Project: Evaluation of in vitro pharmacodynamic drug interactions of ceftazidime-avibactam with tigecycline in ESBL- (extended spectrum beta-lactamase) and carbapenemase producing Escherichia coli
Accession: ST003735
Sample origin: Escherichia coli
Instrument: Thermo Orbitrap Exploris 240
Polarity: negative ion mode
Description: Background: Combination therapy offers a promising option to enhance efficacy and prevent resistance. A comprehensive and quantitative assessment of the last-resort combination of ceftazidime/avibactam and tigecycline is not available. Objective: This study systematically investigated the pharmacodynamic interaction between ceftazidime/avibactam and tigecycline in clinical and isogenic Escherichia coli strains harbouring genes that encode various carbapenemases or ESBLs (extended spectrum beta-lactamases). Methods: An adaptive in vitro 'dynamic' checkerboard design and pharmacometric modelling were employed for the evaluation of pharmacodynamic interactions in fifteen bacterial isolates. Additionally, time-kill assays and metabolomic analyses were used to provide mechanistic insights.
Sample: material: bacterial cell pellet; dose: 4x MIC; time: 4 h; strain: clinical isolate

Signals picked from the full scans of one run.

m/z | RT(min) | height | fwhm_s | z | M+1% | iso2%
116.0256 | 0.25 | 3.5e5 | 4 | - | - | -
95.0252 | 0.25 | 3.2e5 | 4 | - | - | -
104.0256 | 0.25 | 3.1e5 | 4 | - | - | -
96.0568 | 0.25 | 3.0e5 | 4 | - | - | -
107.0252 | 0.25 | 2.9e5 | 5 | - | - | -
79.0303 | 0.25 | 2.5e5 | 4 | - | - | -
108.0568 | 0.25 | 2.4e5 | 4 | - | - | -
81.0459 | 0.25 | 2.0e5 | 5 | - | - | -
99.0201 | 0.25 | 1.8e5 | 4 | - | - | -
69.0095 | 0.25 | 1.4e5 | 7 | - | - | -
143.0365 | 0.25 | 1.4e5 | 3 | - | - | -
117.0208 | 0.25 | 1.3e5 | 7 | - | - | -
86.0248 | 0.25 | 1.2e5 | 4 | - | - | -
137.0358 | 0.25 | 1.2e5 | 4 | - | - | -
125.0358 | 0.25 | 1.2e5 | 4 | - | - | -
89.0146 | 0.25 | 1.1e5 | 5 | - | - | -
164.0468 | 0.25 | 1.0e5 | 4 | - | - | -
155.0365 | 0.25 | 9.0e4 | 4 | - | - | -
115.0514 | 0.25 | 8.9e4 | 7 | - | - | -
119.0616 | 0.25 | 8.6e4 | 6 | - | - | -
140.0467 | 0.25 | 8.6e4 | 3 | - | - | -
111.0565 | 0.25 | 8.1e4 | 4 | - | - | -
145.0522 | 0.27 | 1.7e6 | 4 | 1 | 7 | -
130.0412 | 0.27 | 1.1e6 | 4 | 1 | 7 | 4
157.0522 | 0.27 | 9.4e5 | 4 | 1 | 6 | -
171.0678 | 0.27 | 8.9e5 | 4 | - | - | -
120.0569 | 0.27 | 7.9e5 | 5 | 1 | 6 | -
159.0678 | 0.27 | 7.8e5 | 4 | 1 | 8 | -
186.0787 | 0.27 | 6.9e5 | 11 | - | - | -
148.0518 | 0.27 | 5.7e5 | 4 | - | - | -
150.0675 | 0.27 | 4.4e5 | 4 | - | - | -
198.0787 | 0.27 | 4.4e5 | 9 | 1 | 12 | -
172.0631 | 0.27 | 3.9e5 | 9 | - | - | -
173.0835 | 0.27 | 3.8e5 | 9 | - | - | -
144.0569 | 0.27 | 3.6e5 | 4 | - | - | -
213.0896 | 0.27 | 3.4e5 | 9 | 1 | 10 | -
66.0098 | 0.27 | 3.4e5 | 4 | - | - | -
161.0835 | 0.27 | 3.3e5 | 4 | - | - | -
134.0725 | 0.27 | 3.0e5 | 5 | - | - | -
146.0726 | 0.27 | 2.7e5 | 6 | - | - | -
177.0784 | 0.27 | 2.5e5 | 11 | - | - | -
189.0784 | 0.27 | 2.5e5 | 11 | - | - | -
184.0631 | 0.27 | 2.4e5 | 4 | - | - | -
200.0944 | 0.27 | 2.4e5 | 11 | - | - | -
149.0471 | 0.27 | 2.4e5 | 4 | - | - | -
162.0675 | 0.27 | 2.2e5 | 11 | - | - | -
121.0409 | 0.27 | 1.7e5 | 5 | - | - | -
93.0095 | 0.27 | 1.5e5 | 7 | - | - | -
142.0413 | 0.27 | 1.4e5 | 4 | - | - | -
174.0787 | 0.27 | 1.4e5 | 11 | - | - | -
178.0624 | 0.27 | 1.2e5 | 6 | - | - | -
191.0941 | 0.27 | 1.1e5 | 4 | - | - | -
119.0364 | 0.27 | 1.1e5 | 4 | - | - | -
146.0362 | 0.27 | 1.1e5 | 8 | - | - | -
224.0944 | 0.27 | 9.9e4 | 4 | - | - | -
223.0740 | 0.27 | 9.5e4 | 4 | - | - | -
127.0515 | 0.27 | 8.5e4 | 6 | - | - | -
80.0255 | 0.27 | 8.3e4 | 8 | - | - | -
115.0303 | 0.27 | 8.1e4 | 5 | - | - | -
107.0364 | 0.30 | 9.1e5 | 9 | - | - | -
183.0678 | 0.31 | 1.9e5 | 11 | - | - | -
237.0896 | 0.31 | 1.6e5 | 9 | - | - | -
212.0944 | 0.34 | 2.0e5 | 11 | - | - | -
239.1053 | 0.34 | 1.4e5 | 11 | - | - | -
211.0739 | 0.34 | 1.2e5 | 11 | - | - | -
65.0146 | 0.35 | 2.1e6 | 6 | - | - | -
90.0099 | 0.35 | 2.3e5 | 4 | - | - | -
136.8634 | 0.35 | 8.3e4 | 16 | - | - | -
61.0182 | 0.37 | 2.0e6 | 9 | - | - | -
121.0297 | 0.39 | 8.4e4 | 10 | - | - | -
171.8320 | 0.42 | 1.9e5 | 18 | - | - | -
61.0182 | 0.43 | 2.0e6 | 4 | - | - | -
214.0737 | 0.45 | 1.1e5 | 14 | - | - | -
61.0182 | 0.46 | 2.0e6 | 2 | - | - | -
239.1053 | 0.47 | 9.1e4 | 13 | - | - | -
169.0522 | 0.47 | 8.5e4 | 8 | - | - | -
61.0182 | 0.49 | 1.9e6 | 2 | - | - | -
702.5086 | 0.61 | 9.2e4 | 27 | - | - | -
145.0522 | 0.64 | 8.3e5 | 2 | - | - | -
107.0445 | 0.64 | 7.0e5 | 2 | - | - | -
118.0412 | 0.64 | 4.7e5 | 2 | - | - | -
66.0098 | 0.64 | 3.1e5 | 4 | - | - | -
147.0678 | 0.64 | 3.1e5 | 4 | - | - | -
150.0675 | 0.64 | 2.6e5 | 4 | - | - | -
96.0568 | 0.64 | 2.0e5 | 2 | - | - | -
134.0726 | 0.64 | 1.9e5 | 2 | - | - | -
107.0252 | 0.64 | 1.8e5 | 2 | - | - | -
116.0256 | 0.64 | 1.6e5 | 2 | - | - | -
104.0256 | 0.64 | 1.5e5 | 2 | - | - | -
81.0459 | 0.64 | 1.2e5 | 2 | - | - | -
106.0436 | 0.64 | 1.0e5 | 7 | - | - | -
171.8321 | 0.65 | 2.1e5 | 14 | - | - | -
697.5569 | 0.66 | 5.1e5 | 3 | - | - | -
639.5201 | 0.66 | 4.5e5 | 4 | 1 | 56 | -
569.4726 | 0.66 | 3.6e5 | 3 | - | - | -
485.0692 | 0.66 | 3.2e5 | 4 | - | - | -
641.0904 | 0.66 | 2.5e5 | 4 | - | - | -
535.3066 | 0.66 | 2.2e5 | 2 | - | - | -
108.0205 | 0.66 | 1.3e5 | 3 | - | - | -
61.0182 | 0.68 | 2.3e6 | 26 | - | - | -
165.0411 | 0.68 | 1.9e6 | 4 | - | - | -
567.5111 | 0.68 | 1.5e6 | 4 | 1 | 39 | 32
313.0788 | 0.68 | 1.4e6 | 6 | - | - | -
581.5267 | 0.68 | 1.0e6 | 4 | 1 | 34 | -
489.2780 | 0.68 | 8.9e5 | 5 | 1 | 32 | -
651.6048 | 0.68 | 6.9e5 | 3 | - | - | -
598.5167 | 0.68 | 6.6e5 | 4 | - | - | -
609.5579 | 0.68 | 6.3e5 | 4 | 1 | 37 | 39
539.4796 | 0.68 | 5.2e5 | 3 | - | - | -
637.5524 | 0.68 | 5.1e5 | 2 | - | - | -
66.1720 | 0.68 | 4.4e5 | 2 | - | - | -
441.3956 | 0.68 | 3.4e5 | 4 | - | - | -
609.5218 | 0.68 | 3.4e5 | 2 | - | - | -
409.3118 | 0.68 | 3.3e5 | 3 | - | - | -
297.0474 | 0.68 | 3.2e5 | 3 | - | - | -
626.5476 | 0.68 | 3.1e5 | 3 | - | - | -
599.4906 | 0.68 | 3.0e5 | 3 | - | - | -
653.6092 | 0.68 | 2.7e5 | 2 | - | - | -
527.5049 | 0.68 | 2.5e5 | 3 | - | - | -
166.0407 | 0.68 | 1.8e5 | 2 | - | - | -
543.5000 | 0.68 | 1.7e5 | 2 | - | - | -
726.5587 | 0.69 | 4.7e5 | 4 | 1 | 63 | -
599.5300 | 0.69 | 4.5e5 | 5 | - | - | -
527.4684 | 0.69 | 4.4e5 | 4 | - | - | -
513.4892 | 0.69 | 3.6e5 | 4 | - | - | -
543.4645 | 0.69 | 3.0e5 | 3 | - | - | -
513.4527 | 0.69 | 2.9e5 | 4 | - | - | -
597.5828 | 0.69 | 2.8e5 | 2 | - | - | -
625.5049 | 0.69 | 2.8e5 | 4 | - | - | -
483.4425 | 0.69 | 2.6e5 | 3 | - | - | -
715.5456 | 0.69 | 2.4e5 | 2 | - | - | -
555.4999 | 0.69 | 2.1e5 | 3 | - | - | -
533.5305 | 0.70 | 2.4e6 | 4 | 1 | 35 | 10
351.3273 | 0.70 | 2.4e6 | 4 | 1 | 30 | -
507.5149 | 0.70 | 2.1e6 | 4 | 1 | 46 | -
577.5933 | 0.70 | 2.0e6 | 4 | 1 | 47 | -
549.5619 | 0.70 | 1.6e6 | 4 | 1 | 35 | -
393.3746 | 0.70 | 1.5e6 | 4 | 1 | 29 | -
379.3589 | 0.70 | 1.4e6 | 4 | - | - | -
443.2480 | 0.70 | 1.3e6 | 4 | 1 | 20 | -
396.2187 | 0.70 | 1.3e6 | 4 | 1 | 25 | -
366.3384 | 0.70 | 1.3e6 | 4 | 1 | 27 | -
428.3750 | 0.70 | 1.2e6 | 4 | 1 | 26 | -
571.4976 | 0.70 | 1.2e6 | 4 | 1 | 35 | 46
435.4214 | 0.70 | 1.2e6 | 5 | 1 | 41 | -
591.6087 | 0.70 | 1.1e6 | 3 | 1 | 47 | -
437.4369 | 0.70 | 8.8e5 | 6 | - | - | -
617.6241 | 0.70 | 8.2e5 | 5 | 1 | 42 | -
485.4216 | 0.70 | 7.7e5 | 3 | - | - | -
507.4786 | 0.70 | 7.3e5 | 4 | - | - | -
425.3067 | 0.70 | 6.7e5 | 4 | 1 | 33 | -
479.4838 | 0.70 | 6.2e5 | 6 | - | - | -
296.2598 | 0.70 | 6.1e5 | 5 | - | - | -
412.3801 | 0.70 | 5.9e5 | 4 | - | - | -
477.4681 | 0.70 | 5.9e5 | 5 | - | - | -
471.4423 | 0.70 | 5.8e5 | 5 | - | - | -
463.4524 | 0.70 | 5.7e5 | 4 | 1 | 43 | -
359.3173 | 0.70 | 4.9e5 | 4 | - | - | -
399.3486 | 0.70 | 4.9e5 | 4 | - | - | -
519.5150 | 0.70 | 4.9e5 | 5 | - | - | -
443.3751 | 0.70 | 4.8e5 | 4 | - | - | -
426.3597 | 0.70 | 4.7e5 | 4 | - | - | -
443.4111 | 0.70 | 4.6e5 | 4 | - | - | -
505.4994 | 0.70 | 4.5e5 | 3 | - | - | -
442.3907 | 0.70 | 4.3e5 | 4 | - | - | -
457.3904 | 0.70 | 4.2e5 | 2 | - | - | -
429.3954 | 0.70 | 3.9e5 | 4 | - | - | -
485.4579 | 0.70 | 3.7e5 | 3 | - | - | -
445.3902 | 0.70 | 3.7e5 | 2 | - | - | -
313.2864 | 0.70 | 3.6e5 | 3 | - | - | -
478.4713 | 0.70 | 3.5e5 | 4 | - | - | -
499.4375 | 0.70 | 3.5e5 | 2 | - | - | -
653.5360 | 0.70 | 3.4e5 | 4 | - | - | -
338.3072 | 0.70 | 3.4e5 | 4 | - | - | -
441.3593 | 0.70 | 3.4e5 | 4 | - | - | -
521.5305 | 0.70 | 3.3e5 | 4 | - | - | -
471.4060 | 0.70 | 3.3e5 | 3 | - | - | -
555.5359 | 0.70 | 3.1e5 | 3 | - | - | -
487.4378 | 0.70 | 3.1e5 | 2 | - | - | -
314.0781 | 0.70 | 3.1e5 | 3 | - | - | -
414.3597 | 0.70 | 3.1e5 | 2 | - | - | -
525.4528 | 0.70 | 3.0e5 | 5 | - | - | -
479.4477 | 0.70 | 2.8e5 | 2 | - | - | -
452.3750 | 0.70 | 2.7e5 | 4 | - | - | -
439.3436 | 0.70 | 2.6e5 | 2 | - | - | -
324.2911 | 0.70 | 2.5e5 | 2 | - | - | -
471.3696 | 0.70 | 2.5e5 | 3 | - | - | -
601.5251 | 0.70 | 2.1e5 | 3 | - | - | -
515.4327 | 0.70 | 2.1e5 | 4 | - | - | -
481.3901 | 0.70 | 1.9e5 | 2 | - | - | -
417.3229 | 0.71 | 1.9e6 | 4 | 1 | 25 | -
575.5773 | 0.71 | 1.5e6 | 4 | 1 | 55 | -
396.3490 | 0.71 | 1.5e6 | 4 | 1 | 25 | -
403.2358 | 0.71 | 1.4e6 | 4 | - | - | -
310.2755 | 0.71 | 1.4e6 | 4 | 1 | 23 | -
395.3900 | 0.71 | 1.3e6 | 5 | - | - | -
619.6400 | 0.71 | 1.3e6 | 4 | 1 | 59 | -
423.3851 | 0.71 | 1.2e6 | 5 | - | - | -
465.4318 | 0.71 | 1.0e6 | 4 | - | - | -
381.2476 | 0.71 | 9.9e5 | 5 | - | - | -
421.4058 | 0.71 | 9.8e5 | 6 | - | - | -
661.6868 | 0.71 | 8.5e5 | 3 | - | - | -
410.3282 | 0.71 | 7.8e5 | 4 | - | - | -
415.3070 | 0.71 | 7.1e5 | 7 | - | - | -
386.3283 | 0.71 | 5.9e5 | 4 | - | - | -
549.5257 | 0.71 | 5.9e5 | 4 | - | - | -
408.2065 | 0.71 | 5.3e5 | 6 | - | - | -
431.3206 | 0.71 | 5.0e5 | 4 | - | - | -
633.6552 | 0.71 | 4.9e5 | 4 | 1 | 48 | -
389.2741 | 0.71 | 4.9e5 | 6 | - | - | -
403.2893 | 0.71 | 4.8e5 | 5 | - | - | -
401.3643 | 0.71 | 4.7e5 | 4 | - | - | -
415.3437 | 0.71 | 4.3e5 | 3 | - | - | -
395.2634 | 0.71 | 4.3e5 | 3 | - | - | -
357.3017 | 0.71 | 4.1e5 | 3 | - | - | -
429.3592 | 0.71 | 3.7e5 | 6 | - | - | -
384.3125 | 0.71 | 3.6e5 | 3 | - | - | -
391.2897 | 0.71 | 3.5e5 | 2 | - | - | -
352.3227 | 0.71 | 3.5e5 | 4 | - | - | -
501.4172 | 0.71 | 3.4e5 | 2 | - | - | -
385.3694 | 0.71 | 3.2e5 | 4 | - | - | -
499.4010 | 0.71 | 3.1e5 | 4 | - | - | -
467.4472 | 0.71 | 3.1e5 | 4 | - | - | -
400.3436 | 0.71 | 3.0e5 | 3 | - | - | -
417.3593 | 0.71 | 2.9e5 | 3 | - | - | -
459.4060 | 0.71 | 2.6e5 | 3 | - | - | -
497.4214 | 0.71 | 2.4e5 | 4 | - | - | -
413.2916 | 0.71 | 2.4e5 | 2 | - | - | -
315.0757 | 0.71 | 2.3e5 | 4 | - | - | -
406.2355 | 0.72 | 1.9e6 | 4 | 1 | 23 | -
428.3385 | 0.72 | 1.3e6 | 4 | - | - | -
401.3280 | 0.72 | 7.7e5 | 4 | - | - | -
320.1619 | 0.72 | 5.8e5 | 4 | - | - | -
401.2914 | 0.72 | 5.8e5 | 4 | - | - | -
659.6708 | 0.72 | 5.7e5 | 2 | - | - | -
186.0787 | 0.72 | 5.6e5 | 3 | - | - | -
700.5626 | 0.72 | 5.3e5 | 3 | - | - | -
387.3487 | 0.72 | 4.3e5 | 4 | - | - | -
198.0787 | 0.72 | 4.3e5 | 3 | - | - | -
247.1705 | 0.72 | 4.2e5 | 3 | - | - | -
301.2752 | 0.72 | 3.8e5 | 3 | - | - | -
403.3433 | 0.72 | 3.6e5 | 3 | - | - | -
379.3225 | 0.72 | 3.5e5 | 4 | - | - | -
443.3385 | 0.72 | 3.3e5 | 3 | - | - | -
225.0897 | 0.72 | 3.3e5 | 5 | - | - | -
212.0943 | 0.72 | 3.2e5 | 5 | - | - | -
429.3229 | 0.72 | 3.2e5 | 3 | - | - | -
220.1470 | 0.72 | 3.1e5 | 4 | - | - | -
350.3071 | 0.72 | 2.9e5 | 3 | - | - | -
457.3540 | 0.72 | 2.5e5 | 4 | - | - | -
175.0627 | 0.72 | 2.1e5 | 6 | - | - | -
353.3430 | 0.73 | 2.1e6 | 6 | 1 | 26 | -
412.3439 | 0.73 | 1.8e6 | 5 | 1 | 20 | -
453.3955 | 0.73 | 1.6e6 | 4 | 1 | 27 | -
389.2917 | 0.73 | 1.6e6 | 4 | - | - | -
109.0408 | 0.73 | 1.5e6 | 4 | - | - | -
714.5785 | 0.73 | 1.1e6 | 4 | - | - | -
408.2146 | 0.73 | 9.2e5 | 4 | - | - | -
437.2411 | 0.73 | 9.0e5 | 4 | - | - | -
372.3127 | 0.73 | 8.5e5 | 4 | - | - | -
347.2269 | 0.73 | 8.1e5 | 5 | - | - | -
417.2513 | 0.73 | 6.9e5 | 6 | - | - | -
435.3152 | 0.73 | 6.7e5 | 4 | - | - | -
317.2700 | 0.73 | 6.0e5 | 7 | - | - | -
686.5472 | 0.73 | 6.0e5 | 3 | - | - | -
387.2761 | 0.73 | 5.7e5 | 4 | - | - | -
397.3330 | 0.73 | 5.7e5 | 6 | - | - | -
425.4005 | 0.73 | 5.4e5 | 4 | - | - | -
382.2973 | 0.73 | 5.3e5 | 5 | - | - | -
270.2076 | 0.73 | 4.5e5 | 4 | - | - | -
262.1815 | 0.73 | 4.4e5 | 4 | - | - | -
134.0361 | 0.73 | 4.4e5 | 6 | - | - | -
437.4005 | 0.73 | 4.3e5 | 7 | - | - | -
459.3698 | 0.73 | 3.8e5 | 4 | - | - | -
375.3121 | 0.73 | 3.7e5 | 4 | - | - | -
656.5006 | 0.74 | 1.8e6 | 4 | - | - | -
700.4362 | 0.74 | 1.8e6 | 4 | - | - | -
381.3381 | 0.74 | 1.6e6 | 5 | - | - | -
239.1655 | 0.74 | 1.1e6 | 5 | - | - | -
246.1501 | 0.74 | 8.9e5 | 4 | - | - | -
402.2325 | 0.74 | 8.8e5 | 4 | - | - | -
730.4470 | 0.74 | 8.3e5 | 4 | - | - | -
395.3540 | 0.74 | 7.9e5 | 4 | - | - | -
359.2807 | 0.74 | 5.8e5 | 4 | - | - | -
388.2248 | 0.74 | 5.6e5 | 3 | - | - | -
361.1877 | 0.74 | 5.5e5 | 12 | - | - | -
337.2753 | 0.74 | 5.5e5 | 8 | - | - | -
481.3326 | 0.74 | 5.2e5 | 4 | - | - | -
267.1968 | 0.74 | 4.0e5 | 4 | - | - | -
466.4352 | 0.74 | 4.0e5 | 4 | - | - | -
301.2175 | 0.75 | 2.3e6 | 6 | 1 | 22 | -
567.5358 | 0.75 | 2.2e6 | 3 | - | - | -
223.0286 | 0.75 | 2.1e6 | 4 | - | - | -
167.1444 | 0.75 | 1.8e6 | 4 | - | - | -
565.5201 | 0.75 | 1.6e6 | 3 | 1 | 29 | -
254.1400 | 0.75 | 1.2e6 | 4 | - | - | -
426.2172 | 0.75 | 1.2e6 | 4 | - | - | -
365.2371 | 0.75 | 1.1e6 | 4 | - | - | -
377.2373 | 0.75 | 1.0e6 | 4 | - | - | -
120.9014 | 0.75 | 8.9e5 | 9 | - | - | -
225.1498 | 0.75 | 8.5e5 | 4 | - | - | -
240.0595 | 0.75 | 8.1e5 | 5 | - | - | -
595.5672 | 0.75 | 7.4e5 | 4 | - | - | -
63.8085 | 0.75 | 7.3e5 | 4 | - | - | -
623.5979 | 0.75 | 6.4e5 | 4 | - | - | -
609.5822 | 0.75 | 5.7e5 | 4 | - | - | -
329.2702 | 0.75 | 5.7e5 | 7 | - | - | -
333.2651 | 0.75 | 5.6e5 | 8 | - | - | -
489.3256 | 0.75 | 5.5e5 | 5 | - | - | -
367.3222 | 0.75 | 4.8e5 | 9 | - | - | -
315.2544 | 0.75 | 3.9e5 | 11 | - | - | -
373.2602 | 0.75 | 3.8e5 | 4 | - | - | -
116.9073 | 0.76 | 2.4e6 | 9 | - | - | -
353.3067 | 0.76 | 2.2e6 | 6 | 1 | 25 | -
118.9043 | 0.76 | 2.1e6 | 12 | - | - | -
249.1499 | 0.76 | 1.7e6 | 2 | - | - | -
469.2844 | 0.76 | 1.3e6 | 4 | - | - | -
397.2270 | 0.76 | 1.3e6 | 5 | - | - | -
191.1080 | 0.76 | 1.1e6 | 4 | - | - | -
355.3223 | 0.76 | 1.0e6 | 3 | - | - | -
70.8167 | 0.76 | 9.1e5 | 4 | - | - | -
275.2228 | 0.76 | 8.1e5 | 6 | - | - | -
303.2332 | 0.76 | 7.5e5 | 4 | - | - | -
686.4203 | 0.76 | 7.4e5 | 4 | - | - | -
553.5208 | 0.76 | 7.1e5 | 2 | - | - | -
314.1613 | 0.76 | 6.0e5 | 2 | - | - | -
581.5512 | 0.76 | 6.0e5 | 5 | - | - | -
369.3655 | 0.76 | 5.6e5 | 5 | - | - | -
369.3016 | 0.76 | 4.8e5 | 7 | - | - | -
371.2809 | 0.76 | 4.5e5 | 6 | - | - | -
70.3128 | 0.76 | 4.4e5 | 5 | - | - | -
397.3692 | 0.76 | 4.1e5 | 4 | - | - | -
537.4889 | 0.77 | 1.6e6 | 5 | 1 | 39 | -
63.8088 | 0.77 | 1.3e6 | 5 | - | - | -
177.0923 | 0.77 | 6.8e5 | 6 | - | - | -
525.4890 | 0.77 | 6.7e5 | 5 | - | - | -
341.3066 | 0.77 | 5.9e5 | 7 | - | - | -
563.5040 | 0.77 | 4.6e5 | 5 | - | - | -
363.2219 | 0.77 | 4.5e5 | 4 | - | - | -
495.4417 | 0.77 | 4.1e5 | 6 | - | - | -
298.1565 | 0.78 | 1.6e6 | 6 | - | - | -
277.2175 | 0.78 | 1.0e6 | 6 | - | - | -
313.2753 | 0.78 | 7.2e5 | 6 | - | - | -
301.2386 | 0.78 | 7.0e5 | 4 | - | - | -
523.4735 | 0.78 | 6.8e5 | 9 | - | - | -
461.2946 | 0.78 | 6.5e5 | 8 | - | - | -
323.1687 | 0.78 | 4.6e5 | 4 | - | - | -
317.2334 | 0.78 | 3.9e5 | 7 | - | - | -
299.2018 | 0.79 | 1.1e6 | 6 | - | - | -
283.1979 | 0.79 | 9.6e5 | 6 | - | - | -
195.0777 | 0.79 | 8.6e5 | 4 | - | - | -
301.1660 | 0.79 | 7.3e5 | 11 | - | - | -
233.0821 | 0.79 | 7.2e5 | 6 | - | - | -
225.1135 | 0.79 | 6.5e5 | 7 | - | - | -
405.2135 | 0.79 | 5.8e5 | 6 | - | - | -
347.2083 | 0.79 | 5.6e5 | 7 | - | - | -
317.1973 | 0.79 | 5.1e5 | 7 | - | - | -
281.1835 | 0.79 | 4.8e5 | 6 | - | - | -
355.2859 | 0.79 | 4.4e5 | 7 | - | - | -
367.2862 | 0.79 | 4.0e5 | 6 | - | - | -
197.1186 | 0.80 | 8.6e5 | 7 | - | - | -
169.0872 | 0.80 | 6.8e5 | 6 | - | - | -
337.1849 | 0.80 | 6.2e5 | 4 | - | - | -
333.1921 | 0.80 | 5.0e5 | 4 | - | - | -
217.1812 | 0.80 | 4.5e5 | 5 | - | - | -
375.2031 | 0.80 | 4.2e5 | 6 | - | - | -
483.4424 | 0.80 | 4.0e5 | 4 | - | - | -
285.1709 | 0.80 | 3.8e5 | 8 | - | - | -
509.4580 | 0.80 | 3.2e5 | 3 | - | - | -
295.2280 | 0.81 | 1.3e6 | 7 | - | - | -
255.1754 | 0.81 | 9.8e5 | 6 | - | - | -
201.0141 | 0.81 | 9.6e5 | 6 | - | - | -
283.1552 | 0.81 | 7.9e5 | 9 | - | - | -
307.1578 | 0.81 | 4.6e5 | 5 | - | - | -
327.2544 | 0.81 | 3.7e5 | 6 | - | - | -
325.2752 | 0.82 | 8.0e5 | 8 | - | - | -
345.2287 | 0.82 | 6.1e5 | 4 | - | - | -
303.1815 | 0.82 | 5.7e5 | 7 | - | - | -
329.2337 | 0.82 | 4.4e5 | 10 | - | - | -
299.2593 | 0.83 | 2.3e6 | 4 | 1 | 21 | -
787.5490 | 0.83 | 2.2e6 | 12 | 1 | 51 | -
211.1706 | 0.83 | 1.9e6 | 6 | 1 | 12 | -
195.1393 | 0.83 | 1.1e6 | 4 | - | - | -
679.4551 | 0.83 | 1.1e6 | 5 | 1 | 43 | -
361.2239 | 0.83 | 6.3e5 | 8 | - | - | -
313.2387 | 0.83 | 5.2e5 | 6 | - | - | -
79.9438 | 0.83 | 5.2e5 | 9 | - | - | -
83.0584 | 0.83 | 4.9e5 | 2 | - | - | -
345.1922 | 0.83 | 4.5e5 | 6 | - | - | -
357.1927 | 0.83 | 4.3e5 | 4 | - | - | -
81.5011 | 0.83 | 4.3e5 | 9 | - | - | -
379.2346 | 0.83 | 3.6e5 | 4 | - | - | -
771.5185 | 0.83 | 3.1e5 | 7 | - | - | -
293.2126 | 0.83 | 2.6e5 | 2 | - | - | -
315.1817 | 0.83 | 2.2e5 | 5 | - | - | -
707.4872 | 0.84 | 1.7e6 | 6 | 1 | 48 | 10
717.4712 | 0.84 | 1.7e6 | 6 | - | - | -
731.4866 | 0.84 | 1.6e6 | 7 | 1 | 52 | -
283.2281 | 0.84 | 1.5e6 | 6 | - | - | -
665.4399 | 0.84 | 1.1e6 | 5 | - | - | -
